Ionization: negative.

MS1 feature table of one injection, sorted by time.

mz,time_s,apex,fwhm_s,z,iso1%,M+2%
647.071,503,3.3e3,27,1,28,-
663.046,503,2.7e3,24,1,25,-
419.045,505,1.6e4,27,1,16,-
191.020,505,6.7e3,27,-,-,-
441.027,505,3.5e3,22,1,11,-
457.001,505,2.9e3,25,-,-,-
222.956,505,2.3e3,63,-,-,-
405.029,508,4.5e3,17,-,-,-
432.972,508,2.2e3,23,-,-,-
877.336,513,2.6e3,94,-,-,-
1146.697,522,1.3e4,113,1,41,-
552.100,522,5.5e3,17,-,-,-
619.174,522,3.8e3,17,1,30,-
568.073,522,3.3e3,43,-,-,-
574.082,522,2.3e3,14,-,-,-
590.055,522,2.3e3,31,-,-,-
346.056,524,2.4e4,14,1,10,-
264.968,524,4.4e3,63,1,9,58
414.044,524,3.0e3,14,-,-,-
207.060,524,2.4e3,115,-,-,-
875.330,527,2.3e4,110,1,36,-
218.962,527,1.7e4,122,-,-,-
394.108,527,6.9e3,61,-,-,-
727.384,527,2.5e3,43,1,42,-
697.214,527,2.4e3,107,1,34,-
348.103,530,2.1e4,110,1,16,5
220.959,530,1.1e4,70,1,9,-
416.091,530,6.4e3,41,1,18,-
286.950,530,5.8e3,41,-,-,-
432.065,530,2.5e3,41,-,-,-
440.930,530,2.1e3,57,-,-,-
348.921,530,2.1e3,38,-,-,-
659.397,533,2.4e4,113,1,36,6
662.104,533,2.0e4,12,1,22,-
288.947,533,3.9e3,41,-,-,-
540.056,533,3.3e3,12,-,-,-
302.924,533,2.5e3,41,-,-,-
570.070,533,2.4e3,46,-,-,-
380.129,533,2.4e3,57,1,18,-
730.093,536,3.1e3,12,-,-,-
943.318,536,3.0e3,46,-,-,-
337.078,536,3.0e3,12,-,-,-
554.077,542,1.6e4,6,-,-,-
306.076,542,8.8e3,11,-,-,-
546.053,542,2.3e3,14,-,-,-
474.111,543,2.4e4,5,-,-,-
877.209,543,2.0e4,5,-,-,-
1241.268,545,1.7e4,7,-,-,-
298.529,547,1.4e4,7,-,-,-
435.958,547,1.3e4,11,-,-,-
997.445,547,8.4e3,7,-,-,-
481.023,547,6.4e3,7,-,-,-
827.035,549,2.6e4,7,1,24,-
1021.350,549,2.2e4,13,-,-,-
627.985,549,2.0e4,11,1,45,-
805.418,549,1.2e4,15,1,47,-
833.047,549,9.4e3,7,-,-,-
843.003,549,7.7e3,7,-,-,-
841.995,549,7.4e3,5,-,-,-
650.990,549,4.4e3,7,-,-,-
634.993,549,3.2e3,9,-,-,-
864.994,549,3.1e3,7,-,-,-
427.011,550,1.8e4,9,-,-,-
442.985,550,1.2e4,9,-,-,-
849.021,550,7.7e3,7,-,-,-
656.997,550,3.8e3,8,-,-,-
641.021,550,3.6e3,8,-,-,-
407.005,550,2.7e3,7,-,-,-
611.072,552,1.5e4,10,1,21,-
633.055,552,1.4e4,12,1,20,-
627.035,552,9.5e3,11,-,-,-
649.030,552,8.3e3,10,1,25,-
259.007,552,4.6e3,16,-,-,-
627.054,552,2.7e3,8,-,-,-
863.037,552,2.4e3,8,-,-,-
847.064,552,2.4e3,8,-,-,-
435.019,554,1.5e4,16,1,13,-
321.083,554,1.5e4,10,1,15,-
331.028,554,1.1e4,10,-,-,-
275.077,554,6.9e3,10,-,-,-
641.052,554,4.8e3,15,1,23,-
347.002,554,3.6e3,8,-,-,-
432.972,554,3.3e3,22,-,-,-
562.112,554,2.5e3,22,-,-,-
209.523,554,2.3e3,12,-,-,-
539.021,554,2.3e3,8,-,-,-
434.969,554,2.1e3,25,-,-,-
345.044,556,1.2e4,11,-,-,-
441.027,556,6.2e3,17,-,-,-
411.079,556,5.2e3,25,-,-,-
663.046,556,4.3e3,18,1,24,-
361.018,556,3.6e3,11,-,-,-
625.089,556,3.6e3,15,-,-,-
947.350,556,3.4e3,6,-,-,-
449.975,556,3.3e3,15,-,-,-
731.417,556,3.3e3,11,-,-,-
466.130,556,3.0e3,11,-,-,-
173.009,556,2.6e3,12,-,-,-
553.037,556,2.6e3,8,-,-,-
559.054,556,2.4e3,11,-,-,-
647.070,558,8.6e3,15,1,20,-
1035.367,558,5.4e3,33,1,41,-
457.000,558,4.6e3,17,-,-,-
329.088,558,3.8e3,9,-,-,-
535.130,558,2.4e3,9,-,-,-
433.060,560,2.6e4,28,1,16,-
218.962,560,1.5e4,18,-,-,-
661.086,560,3.5e3,26,-,-,-
820.438,560,2.4e3,33,-,-,-
554.146,563,3.8e3,33,-,-,-
645.179,563,2.6e3,12,-,-,-
449.034,565,8.6e3,26,1,14,-
455.043,565,4.3e3,24,-,-,-
288.997,565,3.6e3,36,-,-,-
273.023,567,9.0e3,34,1,9,-
819.434,567,5.9e3,35,-,-,-
334.994,567,2.2e3,36,-,-,-
279.109,567,2.2e3,9,-,-,-
446.987,572,8.0e3,37,1,19,67
462.962,572,2.4e3,36,1,19,-
295.005,572,2.1e3,38,-,-,-
576.128,575,6.0e3,40,1,23,-
357.090,575,5.3e3,71,-,-,-
464.099,577,1.1e4,20,1,17,4
391.029,577,2.7e3,15,-,-,-
977.364,577,2.5e3,15,1,52,-
375.055,580,8.1e3,15,1,13,-
388.982,580,4.5e3,15,-,-,-
215.017,580,3.6e3,15,-,-,-
317.049,580,3.2e3,15,-,-,-
308.045,580,3.1e3,45,-,-,-
367.000,580,2.7e3,15,-,-,-
761.429,580,2.3e3,15,1,36,-
390.979,580,2.3e3,15,-,-,-
518.123,580,2.3e3,15,-,-,-
331.104,582,2.2e4,13,1,12,-
433.136,582,4.5e3,10,-,-,-
505.068,582,4.0e3,10,-,-,-
399.092,582,3.0e3,10,-,-,-
491.141,582,2.8e3,13,-,-,-
496.140,582,2.6e3,15,-,-,-
634.209,582,2.4e3,13,-,-,-
507.066,582,2.3e3,10,-,-,-
438.932,582,2.3e3,74,-,-,-
583.190,585,2.7e3,13,-,-,-
423.152,588,9.3e3,13,1,18,-
378.098,588,3.3e3,14,-,-,-
335.135,588,2.4e3,11,-,-,-
345.083,593,4.5e3,57,-,-,-
299.078,593,2.4e3,58,-,-,-
349.106,604,4.2e3,76,-,-,-
302.924,604,2.4e3,67,-,-,-
432.065,604,2.2e3,55,-,-,-
416.091,606,8.6e3,52,1,19,-
590.055,610,2.2e3,50,-,-,-
288.947,612,5.3e3,70,-,-,-
160.957,612,3.7e3,88,-,-,-
943.318,612,3.6e3,57,1,44,-
348.921,612,2.6e3,52,-,-,-
354.938,612,2.3e3,50,-,-,-
629.185,615,2.6e4,14,1,27,6
568.073,615,4.5e3,67,1,27,69
462.911,615,2.7e3,47,-,-,-
727.384,618,3.4e3,70,1,40,-
697.173,618,2.8e3,14,1,27,-
380.129,618,2.7e3,76,-,-,-
286.950,621,7.7e3,65,-,-,-
463.147,621,3.2e3,14,-,-,-
1213.681,621,2.4e3,45,1,62,-
222.956,624,2.3e3,119,-,-,-
448.984,632,7.9e3,39,1,18,15
295.005,632,3.8e3,39,-,-,-
576.128,635,7.8e3,42,-,-,-
288.997,635,5.0e3,36,-,-,-
455.042,637,2.0e4,30,1,16,-
554.146,637,1.8e4,17,1,24,-
471.015,637,7.9e3,30,-,-,-
425.005,637,6.0e3,20,1,22,62
671.041,637,4.1e3,12,-,-,-
102.518,637,3.0e3,12,-,-,-
693.019,637,2.9e3,15,-,-,-
668.995,637,2.7e3,30,1,24,75
288.988,637,2.6e3,36,-,-,-
517.013,637,2.2e3,24,-,-,-
655.067,639,2.4e4,25,1,22,14
677.061,639,2.3e4,15,1,23,9
819.433,639,1.6e4,30,1,43,13
655.081,639,1.5e4,10,1,23,23
1035.366,639,1.5e4,30,1,46,16
867.129,639,1.4e4,12,1,36,-
883.098,639,1.4e4,12,1,30,-
173.009,639,1.3e4,12,-,-,-
216.531,639,1.0e4,25,-,-,-
889.111,639,8.3e3,25,1,28,-
861.112,639,8.0e3,10,1,29,-
206.039,639,6.7e3,28,-,-,-
905.083,639,6.2e3,25,1,26,-
401.034,639,5.9e3,12,-,-,-
683.068,639,5.2e3,25,1,22,-
144.354,639,4.8e3,15,-,-,-
